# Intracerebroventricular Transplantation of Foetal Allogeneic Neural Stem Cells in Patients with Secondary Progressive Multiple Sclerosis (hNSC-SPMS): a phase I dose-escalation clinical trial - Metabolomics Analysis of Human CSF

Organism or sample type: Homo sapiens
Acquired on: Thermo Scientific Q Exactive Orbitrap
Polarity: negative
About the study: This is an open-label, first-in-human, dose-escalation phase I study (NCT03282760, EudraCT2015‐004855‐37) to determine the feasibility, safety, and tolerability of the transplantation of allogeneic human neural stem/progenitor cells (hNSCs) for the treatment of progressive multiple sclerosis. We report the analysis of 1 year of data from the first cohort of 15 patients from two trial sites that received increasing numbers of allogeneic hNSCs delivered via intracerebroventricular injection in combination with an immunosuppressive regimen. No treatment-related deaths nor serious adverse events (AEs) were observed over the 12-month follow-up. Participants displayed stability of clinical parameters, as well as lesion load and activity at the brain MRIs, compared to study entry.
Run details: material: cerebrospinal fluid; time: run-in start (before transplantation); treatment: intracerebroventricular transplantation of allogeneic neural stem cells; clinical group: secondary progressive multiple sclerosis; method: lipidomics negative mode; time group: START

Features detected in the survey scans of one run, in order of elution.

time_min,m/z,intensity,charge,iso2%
4.28,391.192,8.3e3,-,-
4.28,657.159,8.1e3,-,-
4.28,587.340,6.5e3,-,-
4.28,292.026,1.1e4,-,-
4.28,521.390,9.6e3,-,-
4.28,218.006,7.7e3,-,-
4.29,953.859,6.1e4,1,-
4.29,511.359,1.7e4,-,-
4.29,330.292,1.1e4,-,-
4.29,215.129,9.1e3,-,-
4.29,213.113,8.7e3,-,-
4.29,397.333,7.3e3,-,-
4.30,407.266,4.9e4,-,-
4.30,197.807,1.4e4,-,-
4.30,391.317,1.2e4,-,-
4.30,279.233,1.1e4,-,-
4.30,1028.899,1.0e4,-,-
4.30,449.295,7.8e3,-,-
4.30,149.060,7.2e3,-,-
4.31,509.362,4.4e4,-,-
4.31,453.272,2.3e4,-,-
4.31,403.177,1.3e4,-,-
4.31,1014.882,9.8e3,-,-
4.31,956.862,9.6e3,-,-
4.31,567.007,9.3e3,-,-
4.31,329.289,5.3e4,-,-
4.31,181.053,1.8e4,-,-
4.31,207.011,1.7e4,-,-
4.31,647.129,1.1e4,-,-
4.31,195.811,9.4e3,-,-
4.31,643.576,8.7e3,-,-
4.31,148.051,7.9e3,-,-
4.31,227.140,7.8e3,-,-
4.32,1016.854,1.3e4,1,-
4.32,534.355,1.3e4,-,-
4.32,353.201,1.0e4,-,-
4.32,473.219,8.8e3,-,-
4.32,683.173,7.9e3,-,-
4.32,297.280,7.5e3,-,-
4.33,182.929,9.9e4,1,-
4.33,468.289,1.1e4,-,-
4.33,375.294,1.0e5,1,-
4.33,305.198,6.5e4,-,-
4.33,288.031,5.9e4,-,-
4.33,239.077,5.3e4,-,-
4.33,443.243,2.3e4,-,-
4.33,299.259,1.8e4,-,-
4.33,445.240,1.3e4,-,-
4.33,478.294,1.1e4,-,-
4.33,533.156,1.0e4,-,-
4.33,470.262,1.0e4,-,-
4.33,730.179,9.9e3,-,-
4.33,232.975,9.3e3,-,-
4.33,187.133,8.7e3,-,-
4.34,225.926,3.3e4,-,-
4.34,326.188,2.2e4,-,-
4.34,357.142,1.6e4,-,-
4.34,298.157,1.0e4,-,-
4.34,432.125,9.5e3,-,-
4.34,183.138,8.1e3,-,-
4.34,236.096,7.8e3,-,-
4.35,224.032,6.1e4,-,-
4.36,197.014,2.1e4,-,-
4.36,165.058,1.8e4,-,-
4.36,582.105,8.5e3,-,-
4.36,160.097,8.2e3,-,-
4.36,297.153,4.6e4,-,-
4.36,500.091,2.3e4,-,-
4.36,243.900,1.8e4,-,-
4.36,618.485,1.1e4,-,-
4.36,695.300,1.0e4,-,-
4.36,1098.958,1.0e4,-,-
4.36,475.385,8.4e3,-,-
4.36,267.233,8.0e3,-,-
4.36,243.160,7.8e3,-,-
4.36,196.109,7.0e3,-,-
4.37,325.185,1.0e5,-,-
4.37,464.238,2.0e4,-,-
4.37,423.193,1.3e4,-,-
4.38,390.313,9.8e4,-,-
4.38,501.206,4.0e4,1,35
4.38,293.180,2.5e4,-,-
4.38,212.093,2.4e4,-,-
4.38,535.409,1.5e4,-,-
4.38,1013.880,1.2e4,-,-
4.38,235.995,1.0e4,-,-
4.38,614.358,7.8e3,-,-
4.38,194.998,7.3e3,-,-
4.38,731.177,7.3e3,-,-
4.39,478.253,5.0e4,-,-
4.39,437.209,2.9e4,-,-
4.39,223.377,1.4e4,-,-
4.39,207.139,1.2e4,-,-
4.39,222.678,8.0e3,-,-
4.39,526.253,5.5e4,-,-
4.39,301.024,1.1e4,-,-
4.39,667.142,7.7e3,-,-
4.39,215.005,7.0e3,-,-
4.40,571.112,2.5e4,1,-
4.40,202.029,1.4e4,-,-
4.40,285.271,1.4e4,-,-
4.40,223.109,9.0e3,-,-
4.40,429.124,8.8e3,-,-
4.40,152.936,8.0e3,-,-
4.40,194.082,7.0e3,-,-
4.41,215.051,1.3e4,-,-
4.41,730.179,1.1e4,-,-
4.41,197.118,1.1e4,-,-
4.41,478.217,1.1e4,-,-
4.41,126.055,1.0e4,-,-
4.41,177.007,1.0e4,-,-
4.41,1097.956,1.3e4,-,-
4.41,236.985,1.2e4,-,-
4.41,554.347,1.2e4,-,-
4.41,255.822,1.2e4,-,-
4.41,680.551,1.0e4,-,-
4.41,687.318,9.4e3,-,-
4.41,669.121,9.3e3,-,-
4.42,422.191,6.6e4,-,-
4.42,273.979,4.3e4,-,-
4.42,305.023,3.8e4,-,-
4.42,376.186,1.8e4,-,-
4.42,288.996,1.7e4,-,-
4.42,463.198,1.4e4,-,-
4.42,292.204,1.3e4,-,-
4.42,454.209,9.7e3,-,-
4.42,292.026,8.3e3,-,-
4.42,643.576,7.4e3,-,-
4.43,277.185,9.7e4,-,-
4.43,447.135,2.4e4,-,-
4.43,701.334,1.9e4,-,-
4.43,205.090,1.6e4,-,-
4.43,501.088,1.3e4,-,-
4.43,497.168,1.3e4,-,-
4.43,1027.896,1.1e4,-,-
4.43,300.044,1.1e4,-,-
4.43,131.070,6.9e3,-,-
4.44,224.140,8.9e3,-,-
4.44,321.211,8.9e3,-,-
4.44,298.247,8.5e3,-,-
4.44,548.425,8.5e3,-,-
4.44,397.333,8.3e3,-,-
4.44,524.112,2.5e4,-,-
4.44,438.177,1.8e4,-,-
4.44,277.067,1.4e4,-,-
4.44,243.197,1.1e4,-,-
4.44,717.614,8.1e3,-,-
4.45,306.201,1.1e4,-,-
4.45,243.053,8.0e3,-,-
4.46,139.006,4.8e4,-,-
4.46,512.238,2.3e4,-,-
4.46,243.180,1.2e4,-,-
4.46,286.000,9.4e3,-,-
4.46,156.102,9.3e3,-,-
4.46,270.146,8.0e3,-,-
4.46,235.974,1.8e4,-,-
4.46,161.913,1.5e4,-,-
4.46,646.132,1.2e4,-,-
4.47,301.145,7.0e4,-,-
4.47,375.182,6.8e4,-,-
4.47,339.200,6.3e4,-,-
4.47,455.166,1.2e4,-,-
4.47,585.286,1.0e4,-,-
4.47,198.839,7.7e3,-,-
4.48,126.904,3.4e4,-,-
4.48,439.153,1.5e4,-,-
4.48,360.054,9.9e3,-,-
4.48,195.077,9.8e3,-,-
4.48,213.113,8.4e3,-,-
4.49,511.234,6.7e4,-,-
4.49,282.252,1.2e4,-,-
4.49,479.256,1.1e4,-,-
4.49,254.221,1.0e4,-,-
4.49,207.087,8.6e3,-,-
4.49,320.997,7.8e3,-,-
4.49,463.234,6.3e4,-,-
4.49,305.216,2.3e4,-,-
4.49,455.202,1.3e4,-,-
4.49,237.124,1.0e4,-,-
4.49,267.233,8.4e3,-,-
4.49,236.096,8.0e3,-,-
4.50,191.107,1.0e4,-,-
4.50,285.114,1.0e4,-,-
4.50,431.033,9.8e3,-,-
4.50,683.173,8.2e3,-,-
4.50,142.086,7.4e3,-,-
4.51,365.219,1.1e4,-,-
4.51,278.188,1.6e4,-,-
4.51,414.159,1.6e4,-,-
4.51,519.297,1.2e4,-,-
4.51,292.026,8.8e3,-,-
4.51,391.192,8.6e3,-,-
4.52,453.169,3.6e4,-,-
4.52,209.085,1.4e4,-,-
4.52,196.842,1.1e4,-,-
4.52,702.337,1.1e4,-,-
4.52,206.093,8.9e3,-,-
4.52,228.111,8.6e3,-,-
4.52,177.007,7.8e3,-,-
4.52,211.170,6.8e3,-,-
4.53,311.169,1.1e5,1,-
4.53,263.950,3.3e4,-,-
4.53,719.344,1.4e4,-,-
4.53,232.975,1.0e4,-,-
4.53,339.327,9.6e3,-,-
4.53,270.208,8.4e3,-,-
4.53,669.121,8.3e3,-,-
4.53,282.995,6.9e3,-,-
4.54,291.200,6.9e4,-,-
4.54,413.155,5.3e4,-,-
4.54,417.192,3.5e4,-,-
4.54,567.297,1.4e4,-,-
4.54,286.000,9.3e3,-,-
4.54,214.108,8.8e3,-,-
4.54,298.247,8.5e3,-,-
4.54,300.045,8.1e3,-,-
4.54,208.098,8.1e3,-,-
4.54,227.140,7.0e3,-,-
4.54,166.993,3.3e4,-,-
4.54,453.206,3.1e4,-,-
4.54,417.323,1.7e4,-,-
4.54,156.017,1.0e4,-,-
4.54,164.071,1.0e4,-,-
4.54,432.125,9.3e3,-,-
4.54,159.978,9.2e3,-,-
4.54,200.129,8.7e3,-,-
4.54,229.989,7.9e3,-,-
4.54,211.882,6.9e3,-,-
4.55,477.214,3.5e4,-,-
4.55,489.250,1.9e4,-,-
4.55,265.947,1.3e4,-,-
4.55,297.280,1.1e4,-,-
4.55,227.005,8.5e3,-,-
4.55,330.292,7.1e3,-,-
4.56,573.110,1.5e4,-,-
4.56,527.256,1.3e4,-,-
4.56,418.196,1.1e4,-,-
4.56,473.219,8.5e3,-,-
4.56,582.141,7.8e3,-,-
4.57,265.148,6.1e4,-,-
4.57,343.192,2.0e4,-,-
4.57,721.148,7.3e3,-,-
4.57,340.204,1.5e4,-,-
4.57,239.159,1.4e4,-,-
4.57,210.066,8.1e3,-,-
4.57,171.888,7.0e3,-,-
4.58,221.049,8.4e3,-,-
4.58,223.985,8.4e3,-,-
4.59,183.037,1.6e4,-,-
4.59,290.969,1.6e4,-,-
4.59,468.289,1.1e4,-,-
4.59,391.306,1.1e4,-,-
4.59,534.355,9.5e3,-,-
4.59,261.146,9.4e3,-,-
4.59,445.240,8.9e3,-,-
4.59,222.678,8.4e3,-,-
4.59,221.842,7.6e3,-,-
4.59,147.055,7.6e3,-,-
4.59,146.081,7.1e3,-,-
4.59,281.107,6.5e3,-,-
4.60,387.027,2.9e4,-,-
4.60,403.001,1.4e4,-,-
4.60,250.048,1.2e4,-,-
4.60,551.033,1.2e4,-,-
4.60,202.029,1.2e4,-,-
4.60,485.004,1.1e4,-,-
4.60,680.551,9.8e3,-,-
4.60,255.822,9.4e3,-,-
4.60,225.161,9.1e3,-,-
4.60,286.000,8.7e3,-,-
4.60,429.124,8.5e3,-,-
4.60,216.880,6.8e3,-,-
4.60,227.108,4.3e4,-,-
4.60,159.978,8.7e3,-,-
4.61,385.173,1.1e4,-,-
4.61,257.151,9.8e3,-,-
4.61,243.160,8.9e3,-,-
4.61,131.070,8.5e3,-,-
4.61,183.138,8.4e3,-,-
4.61,250.156,8.4e3,-,-
4.61,747.546,8.1e3,-,-
4.61,226.108,7.3e3,-,-
4.61,302.148,1.5e4,-,-
4.61,236.096,7.8e3,-,-
4.61,150.001,7.4e3,-,-
4.62,219.845,1.2e4,-,-
4.63,211.953,2.4e4,-,-
4.63,292.062,1.1e4,-,-
4.63,145.086,8.9e3,-,-
4.63,153.022,8.1e3,-,-
4.63,459.327,7.9e3,-,-
4.64,761.391,1.8e4,-,-
4.64,695.300,1.1e4,-,-
4.64,126.055,8.7e3,-,-
4.64,267.233,7.7e3,-,-
4.64,445.240,7.5e3,-,-
4.64,548.425,7.0e3,-,-
4.64,213.963,6.1e3,-,-
4.64,412.162,4.0e4,-,-
4.64,365.266,1.6e4,-,-
4.64,567.007,1.1e4,-,-
4.64,285.114,8.6e3,-,-
4.64,360.054,6.6e3,-,-
4.65,309.175,1.4e4,-,-
4.65,647.130,1.0e4,-,-
4.65,231.943,9.1e3,-,-
4.65,657.158,8.6e3,-,-
4.65,195.811,8.0e3,-,-
4.65,207.087,7.8e3,-,-
4.65,719.150,7.1e3,-,-
4.66,469.030,1.6e4,-,-
4.66,454.172,1.1e4,-,-
4.66,295.228,9.0e3,-,-
4.67,155.910,3.0e4,-,-
4.67,371.157,1.5e4,-,-
4.67,359.150,1.4e4,-,-
4.67,223.377,1.2e4,-,-
4.67,683.174,9.2e3,-,-
4.67,221.082,7.0e3,-,-
4.67,159.905,6.0e3,-,-
4.68,184.927,5.3e4,-,-
4.68,198.907,2.2e4,-,-
4.69,206.974,3.0e4,-,-
4.69,157.907,2.5e4,-,-
4.69,667.142,9.1e3,-,-
4.69,171.888,8.3e3,-,-
4.69,225.150,7.8e3,-,-
4.69,200.093,7.6e3,-,-
4.69,267.172,7.3e3,-,-
4.69,173.989,7.2e3,-,-
4.69,131.070,6.7e3,-,-
4.70,204.000,3.3e4,-,-
4.70,179.955,2.9e4,-,-
4.70,181.952,1.3e4,-,-
4.70,202.987,9.7e4,-,-
4.70,172.994,7.2e4,1,17
4.70,176.980,3.6e4,-,-
4.70,217.039,3.6e4,-,-
4.70,188.010,3.5e4,-,-
4.70,189.984,3.1e4,-,-
4.70,162.965,2.9e4,-,-
4.70,188.971,2.3e4,-,-
4.70,192.958,1.8e4,-,-
4.70,178.978,1.7e4,-,-
4.70,315.006,1.5e4,-,-
4.70,219.977,1.3e4,-,-
4.70,554.347,1.1e4,-,-
4.70,164.963,1.1e4,-,-
4.70,208.961,1.0e4,-,-
4.70,174.954,9.2e3,-,-
4.71,222.977,6.2e4,-,-
4.71,189.007,4.4e4,-,-
4.71,159.014,2.6e4,-,-
4.71,329.022,2.1e4,-,-
4.71,237.029,2.0e4,-,-
4.71,237.993,1.7e4,-,-
4.71,343.038,1.7e4,-,-
4.71,185.911,1.1e4,-,-
4.71,144.998,1.0e4,-,-
4.71,300.044,9.9e3,-,-
4.71,211.882,9.2e3,-,-
4.71,250.145,8.3e3,-,-
4.72,236.992,1.1e5,-,-
4.72,238.990,2.3e4,-,-
4.72,254.998,2.0e4,-,-
4.72,236.971,1.7e4,-,-
4.72,157.035,1.5e4,-,-
4.72,341.110,1.5e4,-,-
4.72,254.949,1.3e4,-,-
4.72,224.974,1.2e4,-,-
4.72,434.219,1.1e4,-,-
4.72,337.237,1.1e4,-,-
4.72,171.014,1.0e4,-,-
4.72,261.146,9.5e3,-,-
4.72,437.268,7.4e3,-,-
4.72,213.113,7.1e3,-,-
4.73,238.892,4.7e4,-,-
4.73,269.013,4.1e4,-,-
4.73,234.976,4.0e4,-,-
4.73,283.029,3.2e4,-,-
4.73,243.953,3.2e4,-,-
4.73,260.874,2.8e4,-,-
4.73,172.957,2.7e4,-,-
4.73,154.947,2.3e4,-,-
4.73,196.994,1.7e4,-,-
4.73,194.981,1.7e4,-,-
4.73,209.004,1.5e4,-,-
4.73,178.950,1.5e4,-,-
4.73,276.992,1.5e4,-,-
4.73,257.052,1.4e4,-,-
4.73,1438.344,1.3e4,3,-
4.73,181.937,1.3e4,-,-
4.73,373.011,1.1e4,-,-
4.73,174.001,1.1e4,-,-
4.73,296.986,9.9e3,-,-
4.73,325.017,8.9e3,-,-
4.73,161.010,8.8e3,-,-
4.73,127.000,3.3e4,-,-
4.73,215.005,3.2e4,-,-
4.73,141.052,2.9e4,-,-
